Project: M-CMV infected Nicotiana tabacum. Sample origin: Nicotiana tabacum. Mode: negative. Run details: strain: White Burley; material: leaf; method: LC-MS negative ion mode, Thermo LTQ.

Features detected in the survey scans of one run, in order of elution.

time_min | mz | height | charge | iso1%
5.96 | 249.3 | 1.7e3 | - | -
5.96 | 727.7 | 1.6e3 | - | -
5.96 | 527.6 | 1.5e3 | - | -
5.96 | 534.6 | 1.5e3 | - | -
5.96 | 655.8 | 1.4e3 | - | -
5.96 | 203.1 | 1.4e3 | - | -
5.96 | 971.5 | 1.3e3 | - | -
5.96 | 491.3 | 1.0e3 | - | -
5.96 | 707.9 | 9.5e2 | - | -
5.97 | 356.4 | 5.2e3 | - | -
5.97 | 282.7 | 5.2e3 | - | -
5.97 | 599.5 | 3.5e3 | 1 | 59
5.97 | 858.2 | 3.4e3 | - | -
5.97 | 425.5 | 2.4e3 | - | -
5.97 | 126.0 | 1.9e3 | - | -
5.97 | 742.8 | 1.6e3 | - | -
5.97 | 301.2 | 9.2e2 | - | -
5.97 | 233.2 | 8.8e2 | - | -
5.98 | 411.4 | 1.8e3 | - | -
5.98 | 212.3 | 1.6e3 | - | -
5.98 | 728.7 | 1.5e3 | - | -
5.98 | 191.2 | 1.5e3 | - | -
5.98 | 429.3 | 1.4e3 | - | -
5.98 | 693.7 | 1.1e3 | - | -
5.99 | 901.3 | 1.8e3 | - | -
5.99 | 795.7 | 1.8e3 | - | -
5.99 | 452.6 | 1.7e3 | - | -
5.99 | 120.0 | 1.7e3 | - | -
5.99 | 316.4 | 1.4e3 | - | -
5.99 | 797.7 | 1.4e3 | - | -
5.99 | 453.6 | 1.3e3 | - | -
5.99 | 340.6 | 1.2e3 | - | -
5.99 | 437.6 | 3.6e3 | - | -
5.99 | 125.0 | 3.4e3 | - | -
5.99 | 715.7 | 3.0e3 | - | -
5.99 | 111.1 | 2.9e3 | - | -
5.99 | 752.7 | 2.9e3 | - | -
5.99 | 779.6 | 2.8e3 | - | -
5.99 | 780.7 | 2.4e3 | - | -
5.99 | 681.1 | 2.0e3 | - | -
5.99 | 978.7 | 1.8e3 | - | -
5.99 | 691.5 | 1.7e3 | - | -
5.99 | 734.8 | 1.6e3 | - | -
5.99 | 251.2 | 1.5e3 | - | -
5.99 | 692.7 | 1.4e3 | - | -
5.99 | 604.9 | 1.4e3 | - | -
6.00 | 241.3 | 5.1e3 | - | -
6.00 | 279.5 | 4.9e3 | - | -
6.00 | 315.2 | 3.5e3 | - | -
6.00 | 967.4 | 3.1e3 | 1 | 75
6.00 | 776.9 | 2.7e3 | - | -
6.00 | 352.4 | 2.5e3 | - | -
6.00 | 969.6 | 2.4e3 | 1 | 73
6.00 | 414.9 | 2.2e3 | - | -
6.00 | 934.8 | 1.9e3 | - | -
6.00 | 509.5 | 1.3e3 | - | -
6.00 | 291.3 | 1.2e3 | - | -
6.00 | 879.3 | 1.1e3 | - | -
6.00 | 975.4 | 8.1e2 | - | -
6.01 | 395.5 | 4.9e3 | - | -
6.01 | 817.5 | 4.6e3 | - | -
6.01 | 754.6 | 3.3e3 | - | -
6.01 | 280.6 | 2.5e3 | - | -
6.01 | 226.3 | 1.8e3 | - | -
6.01 | 651.8 | 1.8e3 | - | -
6.02 | 502.6 | 2.5e3 | 1 | 38
6.02 | 951.5 | 2.4e3 | - | -
6.02 | 182.2 | 2.0e3 | - | -
6.02 | 294.3 | 1.8e3 | - | -
6.02 | 946.6 | 1.8e3 | - | -
6.02 | 391.9 | 1.7e3 | - | -
6.02 | 739.7 | 1.1e3 | - | -
6.02 | 682.6 | 1.1e3 | - | -
6.02 | 264.5 | 1.1e3 | - | -
6.02 | 501.5 | 4.0e3 | - | -
6.02 | 381.5 | 2.9e3 | - | -
6.02 | 860.4 | 2.5e3 | - | -
6.02 | 953.5 | 2.5e3 | - | -
6.02 | 429.0 | 2.3e3 | - | -
6.02 | 797.4 | 1.8e3 | - | -
6.02 | 847.3 | 1.7e3 | - | -
6.02 | 197.2 | 1.6e3 | - | -
6.02 | 438.5 | 1.2e3 | - | -
6.02 | 850.5 | 1.2e3 | - | -
6.03 | 862.4 | 2.6e3 | - | -
6.03 | 935.0 | 2.1e3 | - | -
6.03 | 929.5 | 2.0e3 | - | -
6.03 | 235.2 | 1.6e3 | - | -
6.03 | 535.7 | 1.3e3 | - | -
6.03 | 427.2 | 1.3e3 | - | -
6.04 | 845.8 | 3.0e3 | - | -
6.04 | 844.8 | 1.8e3 | - | -
6.04 | 474.7 | 1.8e3 | - | -
6.04 | 420.8 | 1.7e3 | - | -
6.04 | 895.0 | 1.7e3 | - | -
6.04 | 858.1 | 1.7e3 | - | -
6.04 | 979.0 | 1.6e3 | - | -
6.04 | 462.6 | 1.6e3 | - | -
6.04 | 478.6 | 1.5e3 | - | -
6.04 | 80.9 | 1.5e3 | - | -
